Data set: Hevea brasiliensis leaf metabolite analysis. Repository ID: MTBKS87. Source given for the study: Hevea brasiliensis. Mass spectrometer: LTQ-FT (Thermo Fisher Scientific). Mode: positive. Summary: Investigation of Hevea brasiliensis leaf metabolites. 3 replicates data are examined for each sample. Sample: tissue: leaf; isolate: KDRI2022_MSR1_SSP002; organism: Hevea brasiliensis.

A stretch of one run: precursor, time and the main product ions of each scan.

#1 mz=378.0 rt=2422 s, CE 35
mass/charge	Relative intensity
310.0	100

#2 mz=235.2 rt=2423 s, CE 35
mass/charge	Relative intensity
86.1	100

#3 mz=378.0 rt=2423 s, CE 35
mass/charge	Relative intensity
310.0	100

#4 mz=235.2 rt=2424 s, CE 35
mass/charge	Relative intensity
86.1	100

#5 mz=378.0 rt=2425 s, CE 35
mass/charge	Relative intensity
310.0	100

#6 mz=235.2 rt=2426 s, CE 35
mass/charge	Relative intensity
86.1	100

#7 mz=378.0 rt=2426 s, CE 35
mass/charge	Relative intensity
310.0	100

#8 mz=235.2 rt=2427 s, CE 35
mass/charge	Relative intensity
86.1	100

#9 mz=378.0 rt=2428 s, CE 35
mass/charge	Relative intensity
310.0	100

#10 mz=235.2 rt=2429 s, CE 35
mass/charge	Relative intensity
86.1	100

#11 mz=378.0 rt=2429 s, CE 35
mass/charge	Relative intensity
310.0	100

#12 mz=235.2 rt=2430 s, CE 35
mass/charge	Relative intensity
86.1	100

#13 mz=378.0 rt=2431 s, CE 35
mass/charge	Relative intensity
309.9	100

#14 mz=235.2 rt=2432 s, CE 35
mass/charge	Relative intensity
86.1	100

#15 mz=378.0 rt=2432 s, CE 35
mass/charge	Relative intensity
310.0	100

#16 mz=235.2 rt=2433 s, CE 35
mass/charge	Relative intensity
86.1	100

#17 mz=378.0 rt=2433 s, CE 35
mass/charge	Relative intensity
310.0	100

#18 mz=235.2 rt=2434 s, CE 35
mass/charge	Relative intensity
86.1	100

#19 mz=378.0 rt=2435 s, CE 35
mass/charge	Relative intensity
310.0	100

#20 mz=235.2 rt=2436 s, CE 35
mass/charge	Relative intensity
86.1	100

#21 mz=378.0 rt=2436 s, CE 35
mass/charge	Relative intensity
310.0	100

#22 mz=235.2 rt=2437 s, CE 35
mass/charge	Relative intensity
86.1	100

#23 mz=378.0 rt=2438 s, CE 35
mass/charge	Relative intensity
310.0	100

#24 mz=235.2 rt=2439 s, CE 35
mass/charge	Relative intensity
86.1	100

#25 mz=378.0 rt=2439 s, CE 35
mass/charge	Relative intensity
310.0	100

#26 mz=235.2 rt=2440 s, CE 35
mass/charge	Relative intensity
86.1	100

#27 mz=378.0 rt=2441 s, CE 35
mass/charge	Relative intensity
310.0	100

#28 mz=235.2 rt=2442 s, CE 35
mass/charge	Relative intensity
86.1	100

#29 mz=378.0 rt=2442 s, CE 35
mass/charge	Relative intensity
310.0	100

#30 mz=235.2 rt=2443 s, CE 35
mass/charge	Relative intensity
86.1	100

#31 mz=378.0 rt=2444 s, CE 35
mass/charge	Relative intensity
309.9	100

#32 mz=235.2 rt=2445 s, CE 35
mass/charge	Relative intensity
86.1	100

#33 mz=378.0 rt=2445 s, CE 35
mass/charge	Relative intensity
310.0	100

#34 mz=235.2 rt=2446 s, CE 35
mass/charge	Relative intensity
86.1	100

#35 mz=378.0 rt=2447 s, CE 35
mass/charge	Relative intensity
310.0	100

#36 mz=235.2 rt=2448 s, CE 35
mass/charge	Relative intensity
86.1	100

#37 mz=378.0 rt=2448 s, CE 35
mass/charge	Relative intensity
310.0	100

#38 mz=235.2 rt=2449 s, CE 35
mass/charge	Relative intensity
86.1	100

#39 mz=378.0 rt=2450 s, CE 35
mass/charge	Relative intensity
310.0	100

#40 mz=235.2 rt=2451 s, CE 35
mass/charge	Relative intensity
86.1	100

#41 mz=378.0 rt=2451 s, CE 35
mass/charge	Relative intensity
310.0	100

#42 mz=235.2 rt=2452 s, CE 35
mass/charge	Relative intensity
86.1	100

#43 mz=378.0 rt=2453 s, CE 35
mass/charge	Relative intensity
310.0	100

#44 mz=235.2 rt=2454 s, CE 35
mass/charge	Relative intensity
86.1	100

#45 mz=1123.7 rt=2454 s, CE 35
mass/charge	Relative intensity
863.4	3
898.5	2
948.6	1
994.6	8
1037.6	4
1061.6	2
1065.6	100
1066.6	5
1095.6	4
1105.6	26
1106.7	2

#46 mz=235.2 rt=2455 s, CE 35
mass/charge	Relative intensity
86.1	100

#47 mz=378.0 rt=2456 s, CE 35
mass/charge	Relative intensity
310.0	100

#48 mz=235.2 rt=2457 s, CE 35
mass/charge	Relative intensity
86.1	100

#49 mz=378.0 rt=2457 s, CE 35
mass/charge	Relative intensity
310.0	100

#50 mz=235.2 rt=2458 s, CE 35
mass/charge	Relative intensity
86.1	100

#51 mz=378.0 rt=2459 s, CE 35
mass/charge	Relative intensity
310.0	100

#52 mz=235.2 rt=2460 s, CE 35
mass/charge	Relative intensity
86.1	100

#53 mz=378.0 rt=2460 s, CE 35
mass/charge	Relative intensity
310.0	100

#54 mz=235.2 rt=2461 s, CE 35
mass/charge	Relative intensity
86.1	100

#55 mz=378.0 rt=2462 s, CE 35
mass/charge	Relative intensity
310.0	100

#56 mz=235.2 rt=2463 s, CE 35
mass/charge	Relative intensity
86.1	100

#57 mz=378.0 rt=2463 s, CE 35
mass/charge	Relative intensity
310.0	100

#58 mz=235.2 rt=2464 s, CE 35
mass/charge	Relative intensity
86.1	100

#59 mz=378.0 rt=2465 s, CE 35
mass/charge	Relative intensity
310.0	100

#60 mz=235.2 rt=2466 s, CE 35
mass/charge	Relative intensity
86.1	100

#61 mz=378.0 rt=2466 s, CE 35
mass/charge	Relative intensity
309.9	100

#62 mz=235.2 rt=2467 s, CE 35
mass/charge	Relative intensity
86.1	100

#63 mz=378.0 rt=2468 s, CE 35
mass/charge	Relative intensity
310.0	100

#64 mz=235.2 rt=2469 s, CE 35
mass/charge	Relative intensity
86.1	100

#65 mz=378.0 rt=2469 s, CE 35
mass/charge	Relative intensity
309.9	100

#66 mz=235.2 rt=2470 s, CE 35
mass/charge	Relative intensity
86.1	100

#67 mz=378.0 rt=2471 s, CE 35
mass/charge	Relative intensity
310.0	100

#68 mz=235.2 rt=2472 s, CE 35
mass/charge	Relative intensity
86.1	100

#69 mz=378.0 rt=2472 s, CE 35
mass/charge	Relative intensity
310.0	100

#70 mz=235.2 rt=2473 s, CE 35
mass/charge	Relative intensity
86.1	100

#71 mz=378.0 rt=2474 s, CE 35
mass/charge	Relative intensity
310.0	100

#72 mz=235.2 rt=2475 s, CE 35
mass/charge	Relative intensity
86.1	100

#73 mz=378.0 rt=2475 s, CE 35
mass/charge	Relative intensity
310.0	100

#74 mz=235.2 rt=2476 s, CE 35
mass/charge	Relative intensity
86.1	100
